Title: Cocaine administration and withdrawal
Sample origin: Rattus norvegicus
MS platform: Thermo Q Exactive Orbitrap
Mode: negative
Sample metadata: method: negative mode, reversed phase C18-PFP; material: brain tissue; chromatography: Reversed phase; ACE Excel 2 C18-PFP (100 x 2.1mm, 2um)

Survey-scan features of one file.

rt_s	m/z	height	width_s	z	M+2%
36	997.9	1.5e4	3	-	-
36	595.8	1.3e4	3	-	-
36	777.0	1.1e4	4	-	-
36	868.5	1.1e4	2	-	-
36	876.7	1.1e4	1	-	-
36	558.9	1.1e4	2	-	-
36	850.9	8.5e3	2	-	-
36	856.6	7.8e3	2	-	-
36	882.8	6.5e3	3	-	-
36	156.1	6.5e3	2	-	-
36	823.3	5.7e3	2	-	-
37	799.8	3.4e4	2	-	-
37	246.1	3.3e4	2	-	-
37	318.2	3.1e4	1	-	-
37	754.6	2.9e4	2	-	-
37	613.9	2.9e4	6	-	-
37	241.1	2.8e4	2	-	-
37	667.0	2.7e4	2	1	-
37	756.7	2.7e4	6	-	-
37	406.1	2.4e4	2	-	-
37	707.8	2.0e4	5	-	-
37	446.9	1.4e4	3	-	-
37	852.7	1.1e4	2	-	-
37	711.1	1.1e4	3	-	-
37	636.6	1.1e4	4	-	-
37	919.9	1.0e4	2	-	-
37	759.1	1.0e4	2	-	-
37	735.9	9.7e3	3	-	-
37	162.1	7.6e3	2	-	-
37	937.2	7.2e3	3	-	-
37	815.7	6.9e3	2	-	-
37	111.2	6.5e3	2	-	-
37	139.1	6.4e3	4	-	-
37	567.8	3.6e4	2	-	-
37	154.0	2.9e4	2	-	-
37	483.9	2.5e4	4	-	-
37	581.9	2.4e4	5	-	-
37	515.6	2.4e4	4	-	-
37	797.7	2.1e4	6	-	-
37	257.1	2.1e4	2	-	-
